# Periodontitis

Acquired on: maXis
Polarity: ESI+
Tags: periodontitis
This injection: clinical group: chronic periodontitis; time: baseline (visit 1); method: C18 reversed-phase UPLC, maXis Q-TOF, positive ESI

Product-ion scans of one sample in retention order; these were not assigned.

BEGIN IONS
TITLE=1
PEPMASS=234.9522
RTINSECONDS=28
120.082 304
138.966 86
147.917 85
182.940 124
198.930 620
200.949 107
201.947 167
204.931 98
210.950 88
212.918 106
214.920 118
216.940 300
230.928 161
234.953 999
END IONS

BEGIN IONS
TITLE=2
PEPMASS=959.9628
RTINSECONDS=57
436.996 89
888.146 72
959.970 999
END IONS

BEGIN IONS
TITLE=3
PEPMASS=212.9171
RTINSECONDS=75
115.970 252
124.973 471
133.979 999
134.977 159
136.943 171
142.986 364
143.982 152
154.957 156
163.962 181
172.968 390
182.939 193
184.959 123
191.943 158
200.948 300
END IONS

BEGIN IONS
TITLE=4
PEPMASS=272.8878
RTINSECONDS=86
129.104 88
157.099 71
198.931 323
216.942 489
230.932 116
232.929 141
234.953 999
239.946 87
251.907 99
252.964 248
257.969 96
260.912 109
269.917 101
270.921 81
END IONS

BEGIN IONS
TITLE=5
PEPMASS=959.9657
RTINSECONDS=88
146.878 66
301.181 64
424.711 67
512.509 68
765.310 78
791.676 70
796.703 80
829.595 48
831.937 64
849.263 84
869.903 69
959.962 999
END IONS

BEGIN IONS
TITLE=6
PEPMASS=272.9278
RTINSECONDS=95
198.932 289
214.919 137
216.940 999
228.945 121
230.931 211
232.935 119
234.953 955
239.935 137
244.947 100
248.942 121
252.912 130
252.964 147
257.969 218
262.919 126
END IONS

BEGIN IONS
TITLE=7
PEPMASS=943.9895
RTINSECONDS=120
390.622 53
831.642 51
943.991 999
END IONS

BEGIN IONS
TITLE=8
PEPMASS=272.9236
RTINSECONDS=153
158.924 265
198.935 242
214.915 115
216.942 547
230.933 129
231.950 120
234.952 999
239.949 132
240.930 129
242.909 163
245.916 154
252.963 275
257.970 215
269.921 186
END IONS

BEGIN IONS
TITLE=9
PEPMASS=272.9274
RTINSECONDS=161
191.939 155
198.933 355
214.915 242
216.941 409
232.926 201
234.953 999
244.928 132
251.905 95
252.959 265
257.968 258
260.914 128
269.923 137
270.920 120
272.927 126
END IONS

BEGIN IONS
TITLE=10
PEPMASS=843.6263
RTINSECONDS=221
130.069 94
136.076 120
460.181 116
681.576 111
797.342 111
809.853 105
810.843 171
811.112 94
827.727 101
832.144 97
832.911 99
836.864 119
839.117 161
843.633 999
END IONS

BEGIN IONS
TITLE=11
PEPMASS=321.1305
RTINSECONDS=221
68.033 77
158.023 74
205.945 83
241.914 85
246.874 80
254.874 106
269.815 72
269.920 80
272.883 79
289.121 74
292.982 102
306.088 74
308.815 74
321.133 999
END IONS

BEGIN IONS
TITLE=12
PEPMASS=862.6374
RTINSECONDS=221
136.078 126
159.095 123
729.157 120
762.348 135
786.962 140
792.846 118
834.147 123
851.159 154
854.856 175
859.680 125
859.867 169
860.332 117
860.888 458
861.137 999
END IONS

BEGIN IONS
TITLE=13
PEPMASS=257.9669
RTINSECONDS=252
133.982 205
158.931 157
198.929 571
199.926 155
208.922 98
212.923 100
216.939 309
217.934 107
232.926 113
232.970 113
234.949 999
235.941 87
236.943 171
252.952 162
END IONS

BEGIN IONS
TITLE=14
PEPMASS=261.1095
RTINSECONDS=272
97.955 43
133.980 118
134.937 40
157.926 42
163.962 47
198.952 73
199.918 42
200.919 45
234.952 123
235.948 41
236.944 48
253.954 49
254.957 41
261.110 999
END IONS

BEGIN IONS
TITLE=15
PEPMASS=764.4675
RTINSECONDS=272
129.101 97
197.160 151
213.159 117
219.151 228
231.153 90
247.144 170
292.166 170
293.168 91
304.174 129
360.230 206
405.247 95
439.239 99
488.317 140
764.469 999
END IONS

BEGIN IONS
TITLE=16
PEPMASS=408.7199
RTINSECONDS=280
258.133 90
265.265 78
272.146 77
292.904 91
318.161 78
327.193 82
328.385 83
329.679 79
336.142 82
350.881 112
363.671 83
367.173 77
400.209 152
408.720 999
END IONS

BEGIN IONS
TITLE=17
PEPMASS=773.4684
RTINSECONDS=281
129.103 288
159.090 148
219.151 109
233.166 217
247.144 170
261.161 209
292.163 179
298.157 272
315.181 112
361.238 100
439.219 126
517.324 140
587.396 147
773.470 999
END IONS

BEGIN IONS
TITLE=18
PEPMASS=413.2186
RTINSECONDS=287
130.067 106
320.167 79
321.392 83
336.358 84
336.884 113
338.898 81
339.678 129
348.105 82
350.211 86
350.865 100
360.881 104
368.880 86
390.374 83
413.224 999
END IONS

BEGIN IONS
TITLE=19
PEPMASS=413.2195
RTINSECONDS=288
130.064 192
170.061 106
243.123 81
315.854 91
341.895 81
352.896 96
359.245 85
368.867 100
376.870 92
378.869 105
388.908 85
395.198 85
411.359 96
413.221 999
END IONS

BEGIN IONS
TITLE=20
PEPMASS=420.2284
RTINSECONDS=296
130.066 210
209.108 33
270.078 34
297.866 36
326.179 66
335.686 50
347.184 116
352.886 36
355.696 69
359.217 40
359.883 34
375.174 51
380.911 40
420.227 999
END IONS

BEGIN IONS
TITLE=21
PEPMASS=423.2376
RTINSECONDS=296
130.065 271
169.092 64
214.916 69
292.147 69
326.140 71
328.165 64
332.135 77
380.905 85
388.182 66
412.214 70
414.203 65
420.229 826
420.730 999
421.234 363
END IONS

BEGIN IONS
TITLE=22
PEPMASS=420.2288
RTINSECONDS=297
130.066 372
170.061 131
292.170 58
304.671 56
310.669 59
313.195 62
346.702 61
347.187 104
347.695 75
355.696 140
356.208 54
411.704 145
412.712 60
420.226 999
END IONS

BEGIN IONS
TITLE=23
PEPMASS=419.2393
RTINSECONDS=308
176.823 59
275.860 80
295.197 59
303.836 69
314.851 57
318.868 60
329.893 75
332.859 86
340.892 67
351.384 61
357.863 61
359.865 115
359.890 70
419.242 999
END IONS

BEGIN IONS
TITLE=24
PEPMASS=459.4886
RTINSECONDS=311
212.240 116
230.248 999
231.251 274
303.840 58
331.904 57
360.378 86
361.874 55
364.871 97
370.882 61
374.888 63
375.820 57
412.884 82
453.261 56
459.487 302
END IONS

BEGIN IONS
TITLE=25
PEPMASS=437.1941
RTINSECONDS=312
314.866 75
332.865 53
342.852 41
350.881 48
360.850 75
368.889 100
369.873 35
376.858 54
378.873 67
378.915 37
396.879 57
409.852 35
414.888 63
437.192 999
END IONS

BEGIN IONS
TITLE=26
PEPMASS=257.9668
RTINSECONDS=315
105.069 119
124.970 131
158.929 111
194.910 92
198.924 378
200.919 167
208.928 102
216.937 285
232.928 111
234.949 999
235.952 116
248.950 103
250.945 94
252.956 163
END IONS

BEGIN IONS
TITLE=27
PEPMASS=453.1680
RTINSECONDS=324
300.891 38
337.401 36
357.216 34
359.239 51
360.376 47
368.862 36
370.869 37
396.844 41
414.865 75
415.857 46
432.866 46
433.869 36
450.865 47
453.169 999
END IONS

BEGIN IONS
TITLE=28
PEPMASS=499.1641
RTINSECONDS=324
98.979 120
124.989 303
143.003 156
161.100 113
170.994 154
185.016 148
203.024 149
259.069 113
277.069 152
278.088 120
437.184 220
453.155 187
464.881 133
499.165 999
END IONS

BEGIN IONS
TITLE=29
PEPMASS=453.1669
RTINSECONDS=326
143.006 24
248.963 23
282.901 33
345.822 24
378.850 24
386.990 21
396.005 23
414.849 67
418.159 23
423.360 23
432.501 24
432.868 21
437.482 23
453.166 999
END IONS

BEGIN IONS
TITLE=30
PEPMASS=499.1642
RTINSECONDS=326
98.975 283
124.991 254
142.999 155
161.011 111
185.013 69
203.022 64
233.050 80
265.079 66
359.867 63
362.994 70
453.164 92
471.170 170
489.184 124
499.165 999
END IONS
